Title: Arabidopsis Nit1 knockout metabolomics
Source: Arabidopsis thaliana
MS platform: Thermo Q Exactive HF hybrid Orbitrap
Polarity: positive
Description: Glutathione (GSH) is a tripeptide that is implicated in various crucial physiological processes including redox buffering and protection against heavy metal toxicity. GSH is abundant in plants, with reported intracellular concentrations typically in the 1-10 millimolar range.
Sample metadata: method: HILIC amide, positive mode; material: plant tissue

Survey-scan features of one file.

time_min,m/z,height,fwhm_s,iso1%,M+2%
5.31,319.1369,3.0e6,5,-,-
5.31,365.1924,1.7e6,6,17,-
5.32,169.2573,6.2e6,3,4,-
5.32,208.0828,4.5e6,2,8,8
5.32,370.1358,3.6e6,3,17,7
5.32,68.1297,1.7e6,4,-,-
5.32,342.2127,1.1e6,5,18,-
5.33,146.0636,6.3e6,5,-,-
5.33,558.2817,4.0e6,5,35,7
5.33,513.1212,3.7e6,2,22,-
5.33,346.1502,3.1e6,5,16,-
5.33,520.3408,2.0e6,2,31,-
5.33,325.1763,1.1e6,5,-,-
5.33,496.0936,1.1e6,2,-,-
5.33,84.1261,1.0e6,3,-,-
5.34,294.0976,3.5e6,4,16,-
5.34,88.0507,2.7e6,2,-,-
5.35,496.3406,2.3e6,3,27,-
5.35,100.0758,7.8e6,10,-,-
5.35,175.1484,1.5e6,4,15,-
5.35,181.1225,1.1e6,2,-,-
5.36,464.2133,4.6e6,2,25,-
5.36,76.0758,2.7e6,3,-,-
5.36,518.3249,2.4e6,2,27,-
5.36,101.0599,1.7e6,2,-,-
5.37,298.1501,6.7e6,6,12,2
5.37,81.0449,1.5e6,1,-,-
5.37,354.1553,1.1e6,4,22,-
5.38,99.0555,5.3e6,2,5,-
5.39,118.0323,7.6e6,4,-,-
5.39,232.1295,4.1e6,4,9,-
5.39,134.0813,4.1e6,4,6,-
5.39,81.0449,2.5e6,3,-,-
5.39,84.0446,2.0e6,13,-,-
5.39,101.0599,1.9e6,3,-,-
5.39,303.1056,1.5e6,4,11,-
5.39,220.1084,1.4e6,3,-,-
5.39,144.0657,1.3e6,5,-,-
5.39,171.0766,1.3e6,4,-,-
5.39,92.0370,1.2e6,5,-,-
5.39,174.1127,1.0e6,6,-,-
5.40,247.0750,1.8e6,4,10,-
5.40,90.0915,1.5e6,1,-,-
5.40,428.1557,1.1e6,4,19,-
5.42,310.1476,8.1e6,4,17,5
5.42,104.1071,5.1e6,3,-,-
5.42,91.0544,2.2e6,2,12,-
5.42,496.3405,1.1e6,2,-,-
5.42,363.0690,5.5e6,4,18,-
5.42,379.0431,4.0e6,4,17,7
5.42,531.1287,2.7e6,4,32,-
5.42,118.0653,2.5e6,29,-,-
5.42,234.1240,2.0e6,3,8,-
5.42,703.1491,1.8e6,4,37,-
5.42,174.0552,1.4e6,3,-,-
5.42,103.0544,1.0e6,3,-,-
5.43,191.0487,2.6e6,7,11,-
5.43,518.3249,1.0e6,2,-,-
5.44,90.0915,7.2e6,7,-,-
5.44,175.0392,4.5e6,4,14,-
5.44,91.0544,2.6e6,3,11,-
5.44,698.1936,9.0e6,4,32,8
5.44,89.5264,4.5e6,4,-,-
5.44,147.0442,3.8e6,4,9,-
5.44,399.1403,3.7e6,4,-,-
5.44,89.5282,2.8e6,5,-,-
5.44,154.0864,2.7e6,4,-,-
5.44,119.0493,2.4e6,4,6,-
5.44,340.0792,2.2e6,5,-,-
5.44,316.1394,2.0e6,6,15,-
5.44,225.0759,1.7e6,3,-,-
5.44,163.0867,1.4e6,6,-,-
5.44,807.3453,1.4e6,3,50,-
5.44,295.1293,1.1e6,3,-,-
5.45,499.1056,4.8e6,3,22,7
5.45,366.1778,2.3e6,6,17,-
5.45,482.0790,1.7e6,3,21,-
5.46,100.0758,7.6e6,4,-,-
5.46,270.1550,7.1e6,5,11,-
5.46,253.1284,5.3e6,5,13,-
5.47,307.1767,3.4e6,3,14,-
5.47,120.0657,1.3e6,4,-,-
5.48,130.0976,3.5e6,2,-,-
5.48,126.0663,2.1e6,4,-,-
5.49,104.1071,3.7e6,14,-,-
5.49,457.2071,2.6e6,7,29,-
5.49,146.0636,7.2e6,23,-,-
5.49,127.1231,1.8e6,8,-,-
5.49,116.1072,1.4e6,7,-,-
5.50,176.0564,8.3e6,3,-,-
5.50,344.1167,6.8e6,3,18,5
5.50,96.0809,5.2e6,3,-,-
5.50,453.1034,4.5e6,3,15,12
5.50,436.0768,1.6e6,3,-,-
5.50,441.1002,1.1e6,3,-,-
5.52,245.1498,2.5e6,7,12,-
5.52,74.0714,1.6e6,6,-,-
5.52,307.1227,1.1e6,6,-,-
5.52,544.2761,6.4e6,3,32,-
5.52,90.0800,4.1e6,7,-,-
5.52,647.2718,3.7e6,4,37,-
5.52,407.2028,2.8e6,3,20,-
5.52,340.1970,1.8e6,4,-,-
5.52,734.3402,1.3e6,2,-,-
5.52,252.0869,1.2e6,5,-,-
5.52,339.1554,1.0e6,2,24,-
5.53,112.0870,7.7e6,2,-,-
5.53,148.0792,7.5e6,2,7,-
5.53,352.1971,5.8e6,3,16,-
5.53,310.1323,2.8e6,2,-,-
5.53,129.1023,2.4e6,17,-,-
5.53,89.0949,2.0e6,4,-,-
5.53,184.1447,1.0e6,8,-,-
5.54,191.1432,7.1e6,6,12,-
5.54,102.1279,2.8e6,19,-,-
5.54,87.0745,2.1e6,6,-,-
5.55,159.0514,4.8e6,4,-,-
5.55,87.8496,1.8e6,3,-,-
5.55,283.2384,1.3e6,5,-,-
5.55,301.1584,2.3e6,6,24,-
5.55,534.4155,1.1e6,5,-,-
5.56,87.8487,2.3e6,4,-,-
5.56,88.3031,2.3e6,5,-,-
5.56,438.1795,1.1e6,6,-,-
5.57,328.1606,1.3e6,6,-,-
5.57,362.1450,7.4e6,5,17,-
5.57,231.1343,2.0e6,4,-,-
5.57,424.2186,1.4e6,3,-,-
5.57,429.1736,1.1e6,2,-,-
5.57,322.1688,1.1e6,3,-,-
5.58,129.1024,2.9e6,8,-,-
5.58,382.1713,2.6e6,3,8,-
5.58,318.2029,1.9e6,3,-,-
5.58,461.1450,1.9e6,3,-,-
5.58,178.0501,1.3e6,4,-,-
5.60,100.0758,7.2e6,7,-,-
5.60,275.0765,3.4e6,5,11,-
5.60,406.1714,1.7e6,7,19,-
5.60,113.0235,4.8e6,4,-,-
5.60,191.0817,1.3e6,4,-,-
5.60,469.2194,1.2e6,3,-,-
5.60,297.0585,1.1e6,3,-,-
5.60,131.0948,1.1e6,6,-,-
5.60,97.0286,1.0e6,4,-,-
5.61,374.0766,7.5e6,4,18,14
5.61,212.0235,5.3e6,3,-,-
5.61,229.1074,4.2e6,4,13,-
5.61,156.1133,3.9e6,2,-,-
5.61,359.1173,2.0e6,4,15,-
5.61,396.0586,1.9e6,3,18,-
5.61,85.0286,1.8e6,5,-,-
5.61,163.0603,1.7e6,4,-,-
5.61,614.2455,1.3e6,3,-,-
5.61,320.1344,1.0e6,4,-,-
5.62,100.0758,8.3e6,3,-,-
5.62,310.1864,1.6e6,4,-,-
5.63,287.1105,5.7e6,4,14,-
5.63,491.1668,3.2e6,3,26,-
5.63,145.0497,2.7e6,5,9,24
5.63,303.0844,2.2e6,4,12,-
5.63,368.1921,2.0e6,4,-,-
5.63,422.2028,1.7e6,4,20,-
5.63,134.1177,1.3e6,6,-,-
5.63,190.0977,1.3e6,4,-,-
5.63,127.0391,1.1e6,4,-,-
5.63,147.0766,1.1e6,5,-,-
5.63,379.0431,1.0e6,4,-,-
5.63,312.1293,8.9e6,6,12,2
5.63,219.1529,8.7e6,4,11,-
5.63,161.0633,2.9e6,4,6,-
5.63,429.1739,1.6e6,2,19,31
5.63,424.2187,1.4e6,3,21,-
5.63,363.0692,1.1e6,4,-,-
5.63,505.1824,1.0e6,3,27,-
5.63,298.1152,1.0e6,4,-,-
5.63,363.1089,1.0e6,3,-,-
5.64,466.2936,5.4e6,2,24,-
5.64,130.0501,5.3e6,35,-,-
5.64,156.1134,4.9e6,2,10,-
5.64,89.0794,4.7e6,2,-,-
5.64,179.0739,3.4e6,4,8,-
5.64,444.2446,2.0e6,4,19,-
5.64,118.0864,1.6e6,8,-,-
5.64,345.1299,1.5e6,4,16,-
5.64,190.1440,1.3e6,4,-,-
5.65,495.1843,2.0e6,3,25,-
5.65,479.1897,2.0e6,5,23,-
5.65,511.1583,1.1e6,3,25,-
5.65,452.1302,1.1e6,4,-,-
5.65,341.2077,1.0e6,3,-,-
5.66,207.1383,2.3e6,5,13,-
5.66,268.1041,1.9e6,3,14,12
5.66,490.2290,5.9e6,4,24,-
5.66,156.1134,5.0e6,3,10,3
5.66,584.2474,2.7e6,3,32,-
5.66,430.1570,1.6e6,3,18,-
5.67,113.0540,8.6e6,3,1,-
5.67,113.0477,2.2e6,3,-,-
5.67,224.0912,1.3e6,2,-,-
5.68,100.0758,7.8e6,3,-,-
